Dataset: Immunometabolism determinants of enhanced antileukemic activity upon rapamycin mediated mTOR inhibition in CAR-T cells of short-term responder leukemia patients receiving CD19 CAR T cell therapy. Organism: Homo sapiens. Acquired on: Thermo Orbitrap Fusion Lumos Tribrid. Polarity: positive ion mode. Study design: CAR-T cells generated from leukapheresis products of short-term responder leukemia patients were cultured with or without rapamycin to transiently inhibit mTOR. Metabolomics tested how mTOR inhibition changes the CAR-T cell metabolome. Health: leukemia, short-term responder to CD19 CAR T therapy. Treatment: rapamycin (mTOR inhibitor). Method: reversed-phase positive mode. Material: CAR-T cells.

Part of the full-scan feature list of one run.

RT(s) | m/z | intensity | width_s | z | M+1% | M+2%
842 | 207.102 | 2.9e5 | 11 | - | - | -
842 | 475.252 | 2.9e5 | 11 | - | - | -
842 | 307.227 | 2.9e5 | 4 | - | - | -
842 | 379.173 | 2.8e5 | 5 | - | - | -
843 | 327.078 | 1.1e6 | 5 | - | - | -
843 | 801.583 | 5.2e5 | 63 | - | - | -
843 | 100.013 | 4.6e5 | 10 | - | - | -
843 | 451.231 | 4.1e5 | 5 | - | - | -
844 | 409.184 | 3.5e5 | 24 | - | - | -
844 | 471.258 | 3.5e5 | 45 | - | - | -
844 | 474.306 | 2.9e5 | 8 | - | - | -
844 | 361.274 | 9.9e5 | 5 | - | - | -
844 | 524.274 | 4.3e5 | 2 | - | - | -
844 | 359.206 | 3.9e5 | 10 | - | - | -
844 | 369.263 | 3.7e5 | 11 | - | - | -
844 | 587.304 | 3.6e5 | 21 | - | - | -
844 | 339.253 | 3.4e5 | 17 | - | - | -
844 | 433.293 | 3.3e5 | 5 | - | - | -
844 | 344.207 | 3.3e5 | 19 | - | - | -
845 | 716.341 | 6.0e5 | 4 | - | - | -
845 | 689.560 | 3.7e5 | 14 | - | - | -
845 | 281.211 | 3.2e5 | 4 | - | - | -
845 | 421.293 | 2.9e5 | 6 | - | - | -
845 | 335.258 | 4.5e5 | 55 | - | - | -
845 | 338.217 | 3.9e5 | 12 | - | - | -
845 | 256.154 | 3.7e5 | 9 | - | - | -
845 | 368.316 | 3.5e5 | 11 | - | - | -
845 | 222.149 | 3.1e5 | 20 | - | - | -
845 | 386.290 | 2.9e5 | 19 | - | - | -
845 | 279.093 | 2.7e5 | 3 | - | - | -
846 | 342.300 | 7.4e5 | 6 | - | - | -
846 | 156.991 | 5.9e5 | 91 | - | - | -
846 | 314.269 | 5.4e5 | 8 | - | - | -
846 | 371.168 | 5.1e5 | 87 | - | - | -
846 | 690.363 | 4.0e5 | 4 | - | - | -
846 | 507.330 | 3.7e5 | 12 | - | - | -
846 | 553.299 | 3.6e5 | 102 | - | - | -
846 | 430.316 | 3.5e5 | 6 | - | - | -
846 | 559.309 | 3.4e5 | 4 | - | - | -
846 | 151.087 | 3.2e5 | 15 | - | - | -
847 | 279.232 | 2.0e6 | 6 | - | - | -
847 | 311.222 | 1.3e6 | 6 | - | - | -
847 | 319.225 | 5.8e5 | 7 | - | - | -
847 | 214.253 | 3.3e5 | 8 | - | - | -
848 | 790.589 | 8.5e5 | 7 | 1 | 64 | -
848 | 321.242 | 4.8e5 | 59 | - | - | -
848 | 615.336 | 3.6e5 | 21 | - | - | -
848 | 418.280 | 3.5e5 | 7 | - | - | -
848 | 462.306 | 3.2e5 | 4 | - | - | -
849 | 340.394 | 4.5e5 | 3 | - | - | -
849 | 225.149 | 4.2e5 | 26 | - | - | -
849 | 475.252 | 3.6e5 | 8 | - | - | -
850 | 692.341 | 1.4e6 | 5 | 1 | 34 | -
850 | 703.508 | 7.5e5 | 11 | - | - | -
850 | 111.522 | 7.4e5 | 5 | - | - | -
850 | 725.521 | 4.5e5 | 9 | - | - | -
850 | 366.300 | 4.3e5 | 10 | - | - | -
850 | 391.284 | 4.0e5 | 13 | - | - | -
850 | 467.225 | 3.8e5 | 20 | - | - | -
850 | 421.259 | 3.6e5 | 26 | - | - | -
850 | 535.272 | 3.5e5 | 6 | - | - | -
850 | 207.017 | 3.3e5 | 33 | - | - | -
850 | 798.564 | 2.8e5 | 4 | - | - | -
850 | 269.211 | 1.1e6 | 11 | - | - | -
850 | 281.211 | 3.7e5 | 12 | - | - | -
850 | 203.143 | 3.2e5 | 5 | - | - | -
851 | 286.238 | 5.2e5 | 3 | - | - | -
851 | 407.279 | 4.6e5 | 43 | - | - | -
851 | 415.232 | 3.5e5 | 6 | - | - | -
851 | 229.144 | 3.1e5 | 12 | - | - | -
851 | 225.221 | 3.0e5 | 2 | - | - | -
851 | 367.284 | 4.2e5 | 8 | - | - | -
851 | 147.984 | 4.2e5 | 11 | - | - | -
851 | 523.326 | 3.8e5 | 14 | - | - | -
851 | 539.320 | 3.6e5 | 77 | - | - | -
851 | 395.316 | 3.1e5 | 6 | - | - | -
851 | 107.086 | 3.0e5 | 6 | - | - | -
851 | 387.238 | 2.8e5 | 6 | - | - | -
852 | 267.172 | 1.5e6 | 5 | - | - | -
852 | 681.996 | 6.6e5 | 14 | - | - | -
852 | 253.216 | 6.3e5 | 15 | - | - | -
852 | 185.117 | 4.6e5 | 14 | - | - | -
852 | 387.290 | 3.8e5 | 4 | - | - | -
852 | 363.252 | 3.7e5 | 6 | - | - | -
852 | 376.197 | 3.1e5 | 8 | - | - | -
852 | 366.212 | 2.9e5 | 15 | - | - | -
853 | 528.308 | 2.0e6 | 5 | 1 | 26 | -
853 | 287.184 | 5.0e5 | 4 | - | - | -
853 | 367.247 | 4.7e5 | 46 | - | - | -
853 | 388.306 | 4.7e5 | 15 | - | - | -
853 | 370.295 | 3.7e5 | 8 | - | - | -
853 | 583.346 | 3.4e5 | 6 | - | - | -
853 | 504.354 | 3.2e5 | 5 | - | - | -
853 | 100.013 | 3.1e5 | 6 | - | - | -
853 | 137.060 | 2.9e5 | 7 | - | - | -
853 | 815.697 | 4.6e5 | 12 | - | - | -
853 | 531.278 | 4.2e5 | 40 | - | - | -
853 | 178.123 | 3.6e5 | 4 | - | - | -
854 | 204.138 | 1.1e6 | 4 | - | - | -
854 | 249.185 | 6.5e5 | 7 | - | - | -
